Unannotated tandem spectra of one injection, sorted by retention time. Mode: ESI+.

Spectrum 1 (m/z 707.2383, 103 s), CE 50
strong [>20%] at m/z 197.9838,282.8434,399.7980,498.1537,601.0233.

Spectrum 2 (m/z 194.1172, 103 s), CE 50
strong [>20%] at m/z 58.0651,94.9712,107.0494,135.0439,194.1182.

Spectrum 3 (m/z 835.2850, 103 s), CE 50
strong [>20%] at m/z 497.1400,498.1492,557.1622,616.1754.
medium [5-20%] at m/z 468.1021,483.1252.
weak [<5%] at m/z 105.8548,262.8169,498.0590,528.6804.

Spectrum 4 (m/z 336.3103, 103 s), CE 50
strong [>20%] at m/z 63.9205,100.9274,221.2395,289.8828,291.2205,296.1489.

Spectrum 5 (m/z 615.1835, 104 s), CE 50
strong [>20%] at m/z 496.1511,497.1556,556.1699,615.1830.
medium [5-20%] at m/z 481.1242,482.1354,495.1407,498.1523,557.1633.
weak [<5%] at m/z 555.1655.

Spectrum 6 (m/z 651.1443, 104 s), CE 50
strong [>20%] at m/z 482.1193,483.1257,497.1410,498.1490,542.1396,557.1620,592.1346,615.1678,651.1480.
medium [5-20%] at m/z 541.1313.

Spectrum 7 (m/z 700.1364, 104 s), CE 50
strong [>20%] at m/z 76.1052,90.1071,216.7727,289.9350,372.8004,610.1318.

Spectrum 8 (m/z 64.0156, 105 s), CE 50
strong [>20%] at m/z 41.1746,55.0336.

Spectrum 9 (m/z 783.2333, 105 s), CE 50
strong [>20%] at m/z 497.1413,498.1497,557.1625,616.1755.
medium [5-20%] at m/z 483.1257.
weak [<5%] at m/z 468.1037,482.1230,657.1973.

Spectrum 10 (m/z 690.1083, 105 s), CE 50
strong [>20%] at m/z 147.8365,201.9534,497.1439,498.1507,557.1626,601.6085,616.1758.

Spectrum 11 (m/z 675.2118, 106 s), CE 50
strong [>20%] at m/z 96.0285,498.1442,499.1488,558.1693,617.1813,672.8464.

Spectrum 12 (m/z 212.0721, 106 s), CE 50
strong [>20%] at m/z 58.0652,94.0656,150.0547.

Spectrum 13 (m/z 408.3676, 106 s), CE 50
strong [>20%] at m/z 98.0800,98.1258,153.1921,224.8914.

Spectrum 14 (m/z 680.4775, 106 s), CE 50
strong [>20%] at m/z 85.0626,98.0148,205.1809,237.9575.

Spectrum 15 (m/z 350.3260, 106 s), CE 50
strong [>20%] at m/z 55.5088,100.8091,107.9129,153.1510,187.7601,211.3885.

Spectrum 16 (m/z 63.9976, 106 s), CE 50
strong [>20%] at m/z 43.9123,47.1419,49.4702.

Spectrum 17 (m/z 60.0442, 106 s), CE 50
strong [>20%] at m/z 43.0178,60.0443.
weak [<5%] at m/z 42.0338.

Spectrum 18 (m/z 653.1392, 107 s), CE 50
strong [>20%] at m/z 270.0637,483.1219,499.1549,500.1326,501.1377,560.1472,578.8582,595.1374,616.1685,619.1642.

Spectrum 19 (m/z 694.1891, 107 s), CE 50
strong [>20%] at m/z 497.1418,498.1501,557.1630,616.1760.
medium [5-20%] at m/z 482.1198,483.1267.
weak [<5%] at m/z 111.0626,318.2603,470.1111.

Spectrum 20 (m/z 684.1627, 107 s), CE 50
strong [>20%] at m/z 498.1514,521.1391,594.1706.
medium [5-20%] at m/z 489.9604,500.1718,562.1665,579.1494,612.1826,638.1580,656.1707.

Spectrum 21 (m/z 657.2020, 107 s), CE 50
strong [>20%] at m/z 72.2333,82.4259,114.5744,317.6809.

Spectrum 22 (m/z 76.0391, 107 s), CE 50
strong [>20%] at m/z 40.4178,40.4245,40.8473,43.4511,60.3819,76.0391.

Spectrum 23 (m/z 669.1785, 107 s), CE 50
strong [>20%] at m/z 96.0406,103.0343,130.0271,162.0226,227.9217,498.1507,557.1628,616.1797.

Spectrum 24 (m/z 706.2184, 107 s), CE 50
strong [>20%] at m/z 133.6573,134.3022,163.7771,203.5324,237.5040,617.1762.

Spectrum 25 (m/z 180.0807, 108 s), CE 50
strong [>20%] at m/z 55.0542,73.0775,87.0267,180.0823.

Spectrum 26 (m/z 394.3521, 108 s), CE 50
strong [>20%] at m/z 66.3794,72.5158,89.0602,91.2921,100.7900,142.3804,200.0071,394.3496.

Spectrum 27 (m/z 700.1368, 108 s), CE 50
strong [>20%] at m/z 113.4373,124.3039,144.2382,238.5756,298.3951,467.4659.

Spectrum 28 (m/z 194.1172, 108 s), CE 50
strong [>20%] at m/z 58.0653,135.0441,194.1173.
medium [5-20%] at m/z 107.0494,167.1023.

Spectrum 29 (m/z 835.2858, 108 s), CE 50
strong [>20%] at m/z 497.1409,498.1490,557.1594,616.1761.
medium [5-20%] at m/z 387.4152,464.1726,483.1311,726.2207.

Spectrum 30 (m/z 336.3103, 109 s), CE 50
strong [>20%] at m/z 80.9569,135.5102,277.6637.

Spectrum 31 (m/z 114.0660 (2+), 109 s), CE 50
strong [>20%] at m/z 114.0664.
medium [5-20%] at m/z 76.6524,188.2270.

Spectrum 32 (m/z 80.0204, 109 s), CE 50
strong [>20%] at m/z 62.0140,63.9977,64.9971,65.0012,80.0203.

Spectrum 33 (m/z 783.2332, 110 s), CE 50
strong [>20%] at m/z 497.1422,498.1494,557.1626,616.1755.
medium [5-20%] at m/z 483.1266.
weak [<5%] at m/z 468.1040,482.1206,498.0554.

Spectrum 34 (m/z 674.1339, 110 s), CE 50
strong [>20%] at m/z 103.0965,157.9234,476.4767,476.5751,497.1419,498.1512,521.1386,557.1616,594.1733,616.1770.

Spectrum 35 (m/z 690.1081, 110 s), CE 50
strong [>20%] at m/z 94.0708,220.2077,498.1520,557.1659,616.1780,671.5997.

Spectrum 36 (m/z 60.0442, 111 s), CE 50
strong [>20%] at m/z 43.0178,60.0443.
weak [<5%] at m/z 42.0337.

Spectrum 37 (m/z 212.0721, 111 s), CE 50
strong [>20%] at m/z 58.0651,150.0548.
medium [5-20%] at m/z 75.0511,94.0650.

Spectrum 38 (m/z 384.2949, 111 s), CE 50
strong [>20%] at m/z 59.0493,64.8994,71.8088,87.5273,189.1430,253.5545.

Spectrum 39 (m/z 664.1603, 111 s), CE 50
strong [>20%] at m/z 328.0800,423.9460,440.2038,442.0907,452.9711,496.2676,501.1375,552.3362,619.1652.

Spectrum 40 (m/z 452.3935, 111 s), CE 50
strong [>20%] at m/z 67.1878,89.0596,147.3311,206.3676,228.4193,320.8874.

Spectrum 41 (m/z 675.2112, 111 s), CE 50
strong [>20%] at m/z 296.7286,498.1453,499.1570,558.1696.

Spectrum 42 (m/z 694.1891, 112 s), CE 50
strong [>20%] at m/z 497.1418,498.1502,557.1634,616.1757.
medium [5-20%] at m/z 81.0780,483.1249.
weak [<5%] at m/z 120.0190,459.7234,495.1307.

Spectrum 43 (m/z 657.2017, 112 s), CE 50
strong [>20%] at m/z 78.3323,78.6522,81.2930,228.4237,556.8345.

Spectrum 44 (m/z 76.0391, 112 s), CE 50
strong [>20%] at m/z 76.0395.

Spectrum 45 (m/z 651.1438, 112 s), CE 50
strong [>20%] at m/z 482.1162,483.1240,497.1425,498.1509,541.1311,542.1356,557.1635,615.1674,651.1460.
medium [5-20%] at m/z 592.1330.

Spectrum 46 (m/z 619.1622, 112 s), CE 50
strong [>20%] at m/z 499.1503,500.1512,501.1524,560.1697.
medium [5-20%] at m/z 484.1230,485.1256,486.1328,498.1449,558.1646,559.1675.

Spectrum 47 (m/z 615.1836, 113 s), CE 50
strong [>20%] at m/z 496.1506,497.1565,556.1698,615.1829.
medium [5-20%] at m/z 467.1129,481.1237,482.1328,495.1424,498.1461,557.1638.

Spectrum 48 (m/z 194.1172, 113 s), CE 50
strong [>20%] at m/z 107.0491,135.0442,194.1175.
medium [5-20%] at m/z 58.0651,191.1359.

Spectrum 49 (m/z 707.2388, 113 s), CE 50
strong [>20%] at m/z 81.4304,84.2985,94.5596,101.2115,307.2733.

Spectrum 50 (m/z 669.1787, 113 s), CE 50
strong [>20%] at m/z 104.1271,287.2045,498.1504,557.1647,616.1738.

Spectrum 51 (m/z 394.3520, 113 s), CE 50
strong [>20%] at m/z 94.9798,160.0288,227.9432,288.7631,394.3551.

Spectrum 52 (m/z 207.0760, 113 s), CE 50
strong [>20%] at m/z 73.8274,87.3663,94.9368,146.0605,202.4116.

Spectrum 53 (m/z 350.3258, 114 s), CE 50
strong [>20%] at m/z 62.5248,76.3785,132.9158,339.5314.

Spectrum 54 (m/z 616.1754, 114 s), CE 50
strong [>20%] at m/z 497.1416,498.1496,557.1626,616.1756.
medium [5-20%] at m/z 482.1187,483.1257.
weak [<5%] at m/z 467.0934,468.1028,481.1108,496.1336.

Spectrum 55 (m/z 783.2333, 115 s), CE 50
strong [>20%] at m/z 497.1413,498.1497,557.1627,616.1754.
medium [5-20%] at m/z 483.1277.
weak [<5%] at m/z 468.1003,482.1200,496.1371,557.2751,657.2120.

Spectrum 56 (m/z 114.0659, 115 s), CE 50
strong [>20%] at m/z 44.0494,114.0660.
medium [5-20%] at m/z 68.0495.

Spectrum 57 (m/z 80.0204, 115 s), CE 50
strong [>20%] at m/z 62.0136,63.0220,63.9977,64.9972,65.0012,80.0205.

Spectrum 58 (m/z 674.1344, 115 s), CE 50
strong [>20%] at m/z 188.0310,235.8966,349.7612,483.1286,497.1392,498.1499,521.1415,557.1637,594.1687,616.1795.

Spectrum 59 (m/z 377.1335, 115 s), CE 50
strong [>20%] at m/z 153.0466,208.8235,273.1258,317.1126.

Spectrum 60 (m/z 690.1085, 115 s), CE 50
strong [>20%] at m/z 115.1261,244.7673,497.1449,498.1527,557.1648,616.1799.

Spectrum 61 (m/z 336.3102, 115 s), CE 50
strong [>20%] at m/z 56.2411,57.5784,61.8632,130.3494,143.4639,217.2991.

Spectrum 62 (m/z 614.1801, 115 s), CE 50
strong [>20%] at m/z 495.1465,496.1541,555.1671,614.1804.
medium [5-20%] at m/z 466.1057,480.1224,481.1314.
weak [<5%] at m/z 479.1187,482.1363,494.1396.

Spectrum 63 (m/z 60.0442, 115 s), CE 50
strong [>20%] at m/z 43.0178,60.0443.
weak [<5%] at m/z 42.0337.

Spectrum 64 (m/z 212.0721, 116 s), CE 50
strong [>20%] at m/z 58.0651,150.0547.
medium [5-20%] at m/z 66.9742.

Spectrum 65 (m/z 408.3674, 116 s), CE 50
strong [>20%] at m/z 56.0342,110.1394,134.1364,268.1100.

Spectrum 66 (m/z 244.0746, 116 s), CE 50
strong [>20%] at m/z 69.4258,72.7437,85.0284,110.2463,121.8069,142.8833,169.7330.

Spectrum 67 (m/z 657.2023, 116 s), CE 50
strong [>20%] at m/z 90.5502,377.4215,616.1813.

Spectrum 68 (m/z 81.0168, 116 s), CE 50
strong [>20%] at m/z 65.9934,81.0169.
medium [5-20%] at m/z 63.0063.
weak [<5%] at m/z 42.0337,64.0144.

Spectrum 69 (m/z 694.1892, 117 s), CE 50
strong [>20%] at m/z 497.1378,498.1515,557.1643,616.1769.
medium [5-20%] at m/z 109.8579,213.8936,411.8592,483.1225,541.8016.

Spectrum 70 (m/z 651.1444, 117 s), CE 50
strong [>20%] at m/z 482.1169,483.1265,497.1421,498.1489,541.1282,542.1408,557.1624,592.1320,615.1664,651.1423.

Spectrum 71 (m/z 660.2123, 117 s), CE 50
strong [>20%] at m/z 279.8409,485.1429,497.1480,498.1491,544.1509,557.1660,558.1683,616.1778,617.1766.

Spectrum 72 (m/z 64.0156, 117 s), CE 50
strong [>20%] at m/z 40.3869,41.8169.

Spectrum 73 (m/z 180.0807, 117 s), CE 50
strong [>20%] at m/z 55.0541,61.0016,73.0778,87.0262,180.0812.
medium [5-20%] at m/z 44.9793,77.0098,90.0000,108.0103,162.0576.

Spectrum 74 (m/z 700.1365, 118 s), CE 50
strong [>20%] at m/z 77.8865,200.7658,331.8820,383.3419,454.9211,580.0671,620.3546.

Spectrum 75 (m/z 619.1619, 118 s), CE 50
strong [>20%] at m/z 499.1492,500.1508,501.1503,560.1675.
medium [5-20%] at m/z 484.1205,485.1236,486.1336,498.1408,558.1647,559.1649.

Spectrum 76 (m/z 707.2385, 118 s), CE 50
strong [>20%] at m/z 317.7951,379.8813,499.0638,499.1514,590.3788.

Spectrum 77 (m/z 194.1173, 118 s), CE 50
strong [>20%] at m/z 58.0653,135.0441,194.1175.
medium [5-20%] at m/z 107.0494.

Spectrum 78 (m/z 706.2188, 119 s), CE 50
strong [>20%] at m/z 302.0065,313.1337,498.1528,557.1614,599.9319,616.1686.

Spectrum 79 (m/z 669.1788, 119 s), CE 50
strong [>20%] at m/z 141.0967,159.1499,497.1474,557.1667,608.5756,616.1790.

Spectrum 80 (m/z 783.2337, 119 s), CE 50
strong [>20%] at m/z 497.1401,498.1485,557.1633,616.1750.
medium [5-20%] at m/z 483.1299.
weak [<5%] at m/z 317.8365,570.9316.

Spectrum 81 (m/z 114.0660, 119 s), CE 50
strong [>20%] at m/z 44.0494,114.0665.

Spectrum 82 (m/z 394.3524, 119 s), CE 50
strong [>20%] at m/z 89.0592,134.0967,247.7632,279.8416,323.2573,339.3112.

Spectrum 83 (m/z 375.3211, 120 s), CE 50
strong [>20%] at m/z 61.3239,72.3250,92.7242,107.0617,107.9060,108.4965,210.1220.

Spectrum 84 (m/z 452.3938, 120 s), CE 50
strong [>20%] at m/z 51.9448,68.0212,89.0600,199.2085.

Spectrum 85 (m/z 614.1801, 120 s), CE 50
strong [>20%] at m/z 495.1466,496.1542,555.1672,614.1802.
medium [5-20%] at m/z 480.1248,481.1312.
weak [<5%] at m/z 465.0994,466.1066,494.1396,495.0540.

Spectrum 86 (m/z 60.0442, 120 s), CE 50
strong [>20%] at m/z 43.0178,60.0443.
weak [<5%] at m/z 42.0337.

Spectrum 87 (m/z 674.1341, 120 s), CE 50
strong [>20%] at m/z 138.8949,315.9032,380.3217,385.9857,497.1376,498.1516,521.1415,557.1651,594.1616,616.1769.

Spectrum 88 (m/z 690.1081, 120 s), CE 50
strong [>20%] at m/z 154.9391,259.8562,463.6782,497.1427,498.1505,557.1621,616.1802.

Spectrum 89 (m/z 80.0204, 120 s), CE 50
strong [>20%] at m/z 55.9631,62.0141,63.9977,64.9972,65.0012,80.0205.

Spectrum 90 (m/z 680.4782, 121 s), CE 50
strong [>20%] at m/z 78.0835,87.9328,213.0408,274.7755,344.7358.

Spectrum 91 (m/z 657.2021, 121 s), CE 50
strong [>20%] at m/z 133.0873,186.0342,211.9039,570.3288,638.9531.

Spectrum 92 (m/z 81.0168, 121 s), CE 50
strong [>20%] at m/z 65.9934,81.0169.
medium [5-20%] at m/z 63.0063.
weak [<5%] at m/z 42.0338,64.0143.

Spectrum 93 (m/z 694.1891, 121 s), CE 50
strong [>20%] at m/z 497.1454,498.1492,557.1622,616.1764.
medium [5-20%] at m/z 88.9529,192.9507,468.0976,483.1237,619.7843,684.6263.

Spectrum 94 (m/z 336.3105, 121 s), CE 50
strong [>20%] at m/z 52.9418,57.5007,89.6141,165.5578,274.0731.

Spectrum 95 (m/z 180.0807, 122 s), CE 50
strong [>20%] at m/z 61.0018,73.0778,87.0264,162.0583,180.0810.
medium [5-20%] at m/z 89.9996.

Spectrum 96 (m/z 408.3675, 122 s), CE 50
strong [>20%] at m/z 63.9718,70.2629,90.7267.

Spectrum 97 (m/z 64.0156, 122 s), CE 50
strong [>20%] at m/z 44.0228,47.3832,60.9958.

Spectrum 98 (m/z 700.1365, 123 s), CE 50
strong [>20%] at m/z 82.7337,85.4772,94.2477,131.0250,220.0930,515.2303.

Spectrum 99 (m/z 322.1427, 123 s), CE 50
strong [>20%] at m/z 52.2862,66.8316,74.9393,84.0530,84.8590,135.4628,158.4086,258.0904.

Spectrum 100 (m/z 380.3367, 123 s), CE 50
strong [>20%] at m/z 112.9462,136.0067,264.2692,301.7254,314.9774.

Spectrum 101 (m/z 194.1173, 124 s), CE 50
strong [>20%] at m/z 58.0652,135.0439,194.1181.
medium [5-20%] at m/z 150.9904.

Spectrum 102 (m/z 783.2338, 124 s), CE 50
strong [>20%] at m/z 497.1452,498.1518,557.1644,616.1735.
medium [5-20%] at m/z 454.7055.

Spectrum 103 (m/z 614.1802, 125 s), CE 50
strong [>20%] at m/z 495.1465,496.1547,555.1673,614.1807.
medium [5-20%] at m/z 466.1051,480.1219,481.1296.
weak [<5%] at m/z 465.0974,479.1194,494.1403.

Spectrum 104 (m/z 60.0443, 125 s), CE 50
strong [>20%] at m/z 43.0178,60.0443.
weak [<5%] at m/z 42.0338.

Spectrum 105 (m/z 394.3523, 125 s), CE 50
strong [>20%] at m/z 106.1362,109.9319,323.2584,394.3490.

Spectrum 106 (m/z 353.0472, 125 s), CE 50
strong [>20%] at m/z 271.0761,353.0482.
medium [5-20%] at m/z 64.0045,71.0035,135.1571,155.9475.

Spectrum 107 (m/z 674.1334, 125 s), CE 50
strong [>20%] at m/z 415.0240,422.1376,483.1305,497.1418,498.1535,521.1418,557.1649,571.2090,616.1761,656.1690.

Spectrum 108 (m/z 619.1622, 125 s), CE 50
strong [>20%] at m/z 485.1268,498.1443,499.1518,500.1517,501.1514,560.1683.
medium [5-20%] at m/z 472.1435,486.1358,558.1593,559.1658.

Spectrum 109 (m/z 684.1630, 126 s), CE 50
strong [>20%] at m/z 521.1401,594.1653,656.1663.
medium [5-20%] at m/z 221.0304,359.0288,550.1730,579.1537.

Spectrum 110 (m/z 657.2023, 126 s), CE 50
strong [>20%] at m/z 353.7570,419.0235,439.1899,561.6017.

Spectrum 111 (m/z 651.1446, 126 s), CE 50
strong [>20%] at m/z 482.1182,483.1253,497.1412,498.1484,541.1310,542.1394,557.1631,615.1690,616.1768,651.1417.

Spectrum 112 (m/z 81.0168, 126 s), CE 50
strong [>20%] at m/z 65.9935,81.0169.
medium [5-20%] at m/z 63.0066.
weak [<5%] at m/z 64.0144.

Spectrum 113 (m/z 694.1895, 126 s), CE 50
strong [>20%] at m/z 497.1467,498.1500,557.1617,616.1758.

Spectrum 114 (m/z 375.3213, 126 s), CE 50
strong [>20%] at m/z 56.9661,123.8659,171.9584,354.3575.

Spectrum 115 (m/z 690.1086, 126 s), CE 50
strong [>20%] at m/z 79.0756,112.0757,203.9103,497.1440,498.1520,557.1649,616.1780.

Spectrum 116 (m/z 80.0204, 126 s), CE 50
strong [>20%] at m/z 62.0141,63.9978,64.9970,65.0010,72.9170,74.9867,80.0196.

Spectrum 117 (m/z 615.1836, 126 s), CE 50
strong [>20%] at m/z 496.1505,497.1557,556.1703,615.1834.
medium [5-20%] at m/z 481.1277,482.1311,495.1418,498.1489,557.1663.
weak [<5%] at m/z 555.1730.

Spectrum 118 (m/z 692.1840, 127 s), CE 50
strong [>20%] at m/z 497.1404,498.1494,557.1628,616.1740.
medium [5-20%] at m/z 483.1269.

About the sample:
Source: Homo sapiens (uninfected)
Mass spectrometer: Thermo Orbitrap Exploris 240
This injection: time: 8 h; treatment: vehicle (DMSO); material: red blood cells; health: uninfected; chromatography: HILIC; Atlantis Premier BEH Z-HILIC (100 x 2.1mm, 1.7um)
Data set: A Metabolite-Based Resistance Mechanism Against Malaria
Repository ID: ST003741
